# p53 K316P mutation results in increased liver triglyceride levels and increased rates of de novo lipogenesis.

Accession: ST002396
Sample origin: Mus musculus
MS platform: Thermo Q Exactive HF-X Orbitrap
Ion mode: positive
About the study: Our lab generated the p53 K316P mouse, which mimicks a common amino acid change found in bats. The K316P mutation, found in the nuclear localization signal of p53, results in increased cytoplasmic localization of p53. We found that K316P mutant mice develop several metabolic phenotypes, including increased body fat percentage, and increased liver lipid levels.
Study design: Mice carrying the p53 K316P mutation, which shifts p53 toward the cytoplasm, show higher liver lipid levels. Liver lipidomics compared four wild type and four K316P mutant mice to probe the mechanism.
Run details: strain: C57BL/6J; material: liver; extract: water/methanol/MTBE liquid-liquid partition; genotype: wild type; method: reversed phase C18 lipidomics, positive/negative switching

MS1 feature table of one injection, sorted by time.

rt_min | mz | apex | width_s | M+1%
9.54 | 769.4764 | 1.3e7 | 5 | -
9.54 | 1650.1410 | 1.1e7 | 5 | -
9.54 | 810.5272 | 1.0e7 | 7 | 58
9.54 | 1587.1176 | 8.0e6 | 9 | -
9.54 | 1611.1192 | 6.2e6 | 5 | -
9.54 | 613.5191 | 5.7e6 | 10 | -
9.56 | 778.5375 | 2.2e7 | 7 | 44
9.56 | 714.5069 | 1.9e7 | 10 | 44
9.56 | 1626.1426 | 1.8e7 | 7 | 48
9.56 | 1584.0968 | 1.0e7 | 4 | -
9.56 | 776.5800 | 9.3e6 | 5 | -
9.56 | 1622.1138 | 8.3e6 | 5 | 147
9.56 | 574.4916 | 6.3e6 | 9 | -
9.56 | 368.4249 | 4.7e6 | 7 | -
9.58 | 1596.1015 | 3.4e7 | 5 | 124
9.58 | 242.2840 | 2.4e7 | 10 | 22
9.58 | 1504.0365 | 2.0e7 | 6 | 94
9.58 | 1478.0225 | 1.3e7 | 5 | 111
9.58 | 627.5329 | 5.3e6 | 5 | -
9.60 | 1551.0185 | 1.9e7 | 5 | -
9.60 | 1538.1173 | 1.1e7 | 8 | 70
9.60 | 313.2735 | 5.9e6 | 8 | -
9.62 | 1488.1012 | 2.0e7 | 5 | 102
9.62 | 354.2788 | 1.3e7 | 8 | -
9.62 | 282.2791 | 7.7e6 | 5 | -
9.62 | 355.2826 | 5.2e6 | 5 | -
9.67 | 218.6721 | 1.3e7 | 24 | -
9.67 | 1497.0720 | 6.7e6 | 9 | -
9.69 | 1580.0667 | 2.1e7 | 8 | 97
9.71 | 1598.1174 | 3.2e7 | 6 | 90
9.71 | 787.5819 | 7.4e6 | 6 | -
9.73 | 804.5526 | 2.3e7 | 16 | 52
9.77 | 790.5747 | 3.1e7 | 5 | -
9.79 | 780.5514 | 2.7e7 | 16 | 54
9.79 | 1595.0997 | 1.3e7 | 5 | -
9.81 | 1578.1473 | 3.5e7 | 8 | 85
9.81 | 496.3393 | 1.2e7 | 10 | -
9.84 | 1774.1206 | 1.6e7 | 5 | 102
9.84 | 1672.1473 | 8.4e6 | 5 | -
9.84 | 753.1925 | 4.7e6 | 9 | -
